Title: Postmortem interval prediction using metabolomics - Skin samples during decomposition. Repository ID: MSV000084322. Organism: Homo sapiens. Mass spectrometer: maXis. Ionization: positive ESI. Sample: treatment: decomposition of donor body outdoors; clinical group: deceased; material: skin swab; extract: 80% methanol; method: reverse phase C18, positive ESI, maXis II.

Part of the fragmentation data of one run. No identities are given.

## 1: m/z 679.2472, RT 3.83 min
strong (>30%): 337.1019 365.1353
medium (5-30%): 335.1818 338.1076 365.0728 366.1450
weak (<5%): 367.1399

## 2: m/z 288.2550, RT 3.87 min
strong (>30%): 288.2532
medium (5-30%): 97.0677 97.1001 105.0351 111.1143 127.1037 129.0989 160.1148 193.1955 198.1523 205.1028 207.0821 211.1544 211.2050 215.1040 235.1699 253.1782 282.1776
weak (<5%): 95.0729 125.1023 184.1400 197.1179 210.2160 230.9920 235.2075 237.1565 253.2097 254.1483 255.1593 267.1184 269.2010 269.2376 280.7762 283.1084

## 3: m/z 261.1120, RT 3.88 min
strong (>30%): 97.0546 105.0307 140.0727 149.0577 174.0827 182.1618 182.1954 195.0281 202.1532 207.1330 224.0837 242.1885
medium (5-30%): 193.0082 238.8228 259.1564

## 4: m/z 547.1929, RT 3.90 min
strong (>30%): 337.1027
medium (5-30%): 233.0778 338.1089 339.1119

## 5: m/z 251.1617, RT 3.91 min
strong (>30%): 251.1614
medium (5-30%): 95.0910 107.0849 132.0434 137.0498 145.0605 150.0698 166.0821 190.1179 191.1076 210.1488 233.1566 235.1750
weak (<5%): 209.1592 215.1475 216.1342 228.0171

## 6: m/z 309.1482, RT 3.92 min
strong (>30%): 309.1505
medium (5-30%): 86.0632 88.1052 107.0372 111.0058 130.0740 133.0599 135.0829 137.0636 147.1139 151.1148 155.0920 162.0664 165.0775 169.0517 179.1070 187.1147 187.1545 188.0808 200.9834 201.0451 205.1243 207.0255 207.0830 209.0996 228.1835 229.0855 235.0751 255.1791 267.1086 292.2094 294.1365 307.1517 307.2388
weak (<5%): 157.0651 220.0934

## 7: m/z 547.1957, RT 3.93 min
strong (>30%): 337.1051
medium (5-30%): 233.0785 338.1084
weak (<5%): 261.1046 309.1646

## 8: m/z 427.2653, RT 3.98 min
strong (>30%): 427.2686
medium (5-30%): 93.0801 116.0658 158.1083 164.1502 171.1116 181.0897 209.1187 212.2560 212.9984 241.1400 293.1870 309.1697 396.2443 407.1931 425.2217 425.2641
weak (<5%): 94.0385 106.0376 169.1235 170.0857 195.1027 223.0809 225.0899 237.1165 259.1682 275.1797 279.0681 285.1368 305.1195 355.2061 384.2655 400.0756 409.1972 411.1756 425.2993

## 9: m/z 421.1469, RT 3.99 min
strong (>30%): 421.1498
medium (5-30%): 247.0708 419.2065
weak (<5%): 127.0405 159.1161 161.0036 181.0863 183.0961 184.0755 191.1428 193.0391 199.0904 203.1191 222.0867 223.1321 233.0999 233.1736 237.0596 237.0784 246.1357 261.1060 262.0961 265.1068 268.1427 290.1385 291.1859 293.1342 313.2071 335.1936 342.0880 367.2488 371.1954 375.2256 381.1729 387.2784 418.3003

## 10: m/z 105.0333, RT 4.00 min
strong (>30%): 105.0339
medium (5-30%): 104.9987
weak (<5%): 104.9413

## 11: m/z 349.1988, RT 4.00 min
strong (>30%): 349.1999
medium (5-30%): 99.0453 107.0843 109.0728 123.0376 123.1170 151.1118 163.0738 165.0950 175.0907 177.0879 193.1285 203.1307 209.1134 211.1069 219.1747 220.9903 229.1467 235.1376 236.1511 237.1104 249.1203 249.1832 253.0829 253.1277 259.0905 267.0562 275.1940 283.1659 291.1221 295.2135 312.0701 313.2107 323.0821 326.1335 333.1989

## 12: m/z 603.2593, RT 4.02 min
strong (>30%): 365.1382
medium (5-30%): 261.1109 366.1411

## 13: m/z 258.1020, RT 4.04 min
strong (>30%): 105.0343 163.0776 164.0772 197.0164 215.0052 215.0249 240.1310
medium (5-30%): 105.0080 115.0084 117.0674 117.0920 160.9848 163.0490 164.0344 178.9556 179.0011 201.0161 203.0293 209.0232 209.0592 211.0130 216.0275 221.0433 231.0956 238.1842 239.1121 239.1345 239.1781 255.0462

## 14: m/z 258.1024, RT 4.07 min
strong (>30%): 105.0352 117.0865 160.1001 163.0738 164.0805 178.9897 197.0131 197.0787 215.0231 223.1288 238.0143 240.1257 240.1579 255.0215 256.2372 258.1009
medium (5-30%): 106.0366 123.0600 163.1222 164.1172 165.9933 191.0685 205.1309 209.0710 214.9564 225.1500 239.1745 240.1917 242.0347 243.1548

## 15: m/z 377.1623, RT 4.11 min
strong (>30%): 258.1023
medium (5-30%): 160.9916 179.0024 197.0161 197.0814 209.0717 215.0215 216.0280 237.0471 259.1113 277.0774 295.0834 296.0843 313.0970 375.2096
weak (<5%): 105.0205 118.0544 197.1474 198.0163 258.0573 278.0732 289.1349 296.0592

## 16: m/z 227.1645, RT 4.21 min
strong (>30%): 99.0474 209.1521 227.1615
medium (5-30%): 105.0353 107.0850 109.0795 114.1119 121.0647 133.1019 135.0735 138.9919 145.1027 149.0581 163.1160 165.1288 167.0939 167.1522 172.0799 173.0928 173.1415 177.0589 185.1485 186.1432 189.1759 193.1094 195.0432 199.0560 208.2072 209.0739 210.1411 211.0966 211.1390
weak (<5%): 140.0777

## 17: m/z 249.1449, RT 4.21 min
strong (>30%): 249.1450
medium (5-30%): 86.9134 105.0348 107.0445 125.0893 145.0183 165.0447 207.0626 227.1496
weak (<5%): 196.9969

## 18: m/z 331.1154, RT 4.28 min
strong (>30%): 149.0603 331.1128
medium (5-30%): 81.0623 96.0928 105.0338 141.1040 150.0609 151.1139 158.1115 159.1124 161.0982 172.1687 177.0558 177.0921 178.0796 181.0390 181.1382 189.1172 195.0894 218.2032 265.1673 275.2103 293.2025 294.2271 295.2197 296.1890 296.2424 312.2466 313.1472 314.2715
weak (<5%): 115.0789 155.1104 188.1002 215.1619 223.1355 297.2096

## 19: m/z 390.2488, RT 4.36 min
strong (>30%): 118.0527 356.1870 390.2507
medium (5-30%): 101.0246 105.0681 109.0676 117.0662 118.0051 125.0944 137.0652 149.0264 151.1083 165.0952 172.1484 173.0738 174.1164 175.0708 180.1097 190.1229 193.0724 211.1350 220.0713 221.0560 231.0206 232.1610 235.1382 237.1824 250.2299 274.0902 327.0938 327.1613 335.2437 353.2095 371.2145 371.2522 388.2767

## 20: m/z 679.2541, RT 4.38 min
strong (>30%): 337.1055 365.1369
medium (5-30%): 338.1096 351.2145 353.2238 366.1393
weak (<5%): 339.1120 352.2209 367.1939 369.2325

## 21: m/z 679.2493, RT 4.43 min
strong (>30%): 337.1043 365.1380
medium (5-30%): 338.1101 351.2169 366.1393 367.1472
weak (<5%): 349.1954 352.2167

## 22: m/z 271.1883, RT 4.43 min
strong (>30%): 271.1870
medium (5-30%): 81.0694 95.0892 101.0628 111.0744 116.1066 127.1166 148.0773 154.1244 156.1205 171.1087 175.1476 177.0900 184.1330 189.0940 211.1983 213.1552 224.1814 227.1392 229.2295 237.1577 239.0680 253.1907 254.1710 254.2111 255.1239
weak (<5%): 91.0508 267.0578

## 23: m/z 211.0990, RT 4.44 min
strong (>30%): 105.0328 149.0612
medium (5-30%): 95.0847 107.0289 107.0710 123.1300 148.9987 165.0689 165.1173 167.1060 175.1126 193.0794 193.1122 193.1281 194.1216 198.0161 211.0954
weak (<5%): 80.9899 82.9921 166.1635

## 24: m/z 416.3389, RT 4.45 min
strong (>30%): 302.2325 416.3352
medium (5-30%): 125.0981 130.1219 139.0772 152.0512 170.1258 176.1150 181.1006 188.1298 189.1083 193.0550 198.1160 213.1211 214.1424 231.2139 233.0687 239.1199 246.0846 261.2002 263.0926 266.2139 269.1063 284.2144 293.2000 296.1889 301.0893 311.1982 333.1655 397.2257 398.2302 398.3149 399.2033 401.2378 414.2650 414.3230

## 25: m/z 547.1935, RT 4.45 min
strong (>30%): 337.1052
medium (5-30%): 233.0772 261.1093 338.1132
weak (<5%): 351.2121 545.3340

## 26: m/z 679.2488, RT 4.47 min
strong (>30%): 337.1052 365.1367
medium (5-30%): 338.0984 351.2053 353.2309 365.1953 366.1399 367.1213
weak (<5%): 337.0381 366.0889 367.2053

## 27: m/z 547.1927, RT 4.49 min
strong (>30%): 337.1049
medium (5-30%): 233.0776 338.1093
weak (<5%): 286.2759 335.1771 337.0312 339.1045 351.1753

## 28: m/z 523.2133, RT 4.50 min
strong (>30%): 523.2139
medium (5-30%): 109.0703 153.1330 168.0651 192.1023 195.1346 201.1306 211.1396 233.0755 256.9427 261.1151 262.1150 265.2574 267.1636 286.2745 287.2806 293.1740 295.2145 305.1236 308.2091 330.2110 333.0707 337.1138 348.1127 403.0877 403.1174 403.1801 406.1969 413.9676 451.2467 463.1949 520.3329 521.2108 521.2869 521.3258 521.3620

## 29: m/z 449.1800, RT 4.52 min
strong (>30%): 449.1786
medium (5-30%): 127.0754 164.1104 180.0445 227.1148 233.0720 234.1893 241.1448 278.2050 304.7122 333.0923 361.1330 429.2478 447.2138
weak (<5%): 93.0673 107.0809 121.0650 149.0319 164.0601 166.9059 223.1405 253.0571 260.1846 263.1027 274.1841 275.1955 281.1131 284.1017 293.0438 311.2106 314.2205 336.1924 336.2305 446.2675 447.2752 447.3181

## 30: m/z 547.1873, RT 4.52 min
strong (>30%): 337.1027
medium (5-30%): 233.0773 338.1089
weak (<5%): 234.0819 335.1775 338.0527 339.1106 545.3301

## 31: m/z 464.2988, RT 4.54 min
strong (>30%): 170.0824 462.3435
medium (5-30%): 105.0632 162.0798 168.0658 169.0417 169.0681 171.0763 175.1168 189.1222 232.1116 237.1081 249.1120 276.1978 277.2211 292.1818 311.2214 364.2184 426.3075 426.3366 444.3256 445.2757 445.3298 446.2912 462.2570
weak (<5%): 93.0526 107.0902 115.0662 139.1124 164.0961 167.0699 181.0931 212.1085 295.2288 446.2541 462.2219

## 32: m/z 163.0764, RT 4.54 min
strong (>30%): 163.0756
medium (5-30%): 105.0363

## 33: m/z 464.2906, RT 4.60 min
strong (>30%): 169.0727 170.0812 432.2773
medium (5-30%): 109.0994 168.0662 171.0922 172.1180 175.1538 189.0760 191.0702 193.0802 233.0754 237.0672 260.1610 277.1746 277.2185 279.2323 292.1865 295.2279 319.1175 319.1562 320.1599 341.1031 432.2151 433.2352 433.2790 446.3013 462.2438 462.3096 462.3331
weak (<5%): 147.1192 281.1983 364.1680 364.1930 395.2351 447.2215

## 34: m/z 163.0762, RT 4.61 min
strong (>30%): 163.0732
medium (5-30%): 105.0334 109.1000
weak (<5%): 106.0413 106.0544

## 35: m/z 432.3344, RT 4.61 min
strong (>30%): 432.3319
medium (5-30%): 111.0807 132.0633 148.0598 188.1310 396.3131 414.3058 415.3380 430.3138
weak (<5%): 83.0414 99.0842 101.0535 130.0445 183.1745 186.0988 227.1177 233.0762 233.1301 236.1275 242.2130 255.0989 261.1093 291.1681 302.1974 308.1197 310.2127 315.1211 315.1748 316.1118 319.1608 335.1892 366.0950 395.2872 411.1407 414.2160 430.1880

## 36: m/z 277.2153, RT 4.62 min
strong (>30%): 84.0789 97.1080 121.1066 133.1049 135.1093 145.0836 147.1105 151.1072 165.1371 173.1168 175.0730 180.1431 181.1258 189.1271 218.1067 221.1534 222.1762 233.1288 237.1509 239.0862 243.2061 253.1019 259.1805 259.1970 261.2239 265.0209
medium (5-30%): 219.0796 235.1005 275.0723

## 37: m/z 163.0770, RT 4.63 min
strong (>30%): 105.0343 163.0785
medium (5-30%): 105.0054 140.9878 146.1027

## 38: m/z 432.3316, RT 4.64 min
strong (>30%): 164.1567 248.1912 255.0933 317.1580 414.3205 430.3255 432.3258
medium (5-30%): 90.0380 95.0707 99.0861 109.1069 115.0376 123.0627 151.1093 173.1406 183.1287 202.1268 213.1439 224.1340 227.1222 234.1316 236.1576 240.1938 249.1575 250.1771 259.1571 260.0822 260.1735 282.2464 300.1405 371.2708 379.2520 412.1687 412.2556 414.2737 430.1790

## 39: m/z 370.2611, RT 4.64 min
strong (>30%): 99.0822 105.0373 125.0369 139.1090 161.0439 167.0958 169.1294 185.1003 195.0616 196.1135 198.1488 209.0093 213.1736 215.1715 220.1607 223.1001 225.1186 227.2004 237.0924 243.2156 257.1968 266.1748 283.0845 289.0906 291.1136 308.2458 324.2565 325.2549 352.2317 353.2256 353.2741 354.2726 355.2659 368.2094 368.3152 368.3460

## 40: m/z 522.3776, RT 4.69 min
strong (>30%): 300.2897
medium (5-30%): 163.1431 301.2942 302.2953
weak (<5%): 175.0958 199.1552 201.1340 212.1308 213.0598 238.0800 247.2426 300.1736 325.1839 325.2149 337.1001 338.0958 479.2127 503.3838 514.2858 520.2611
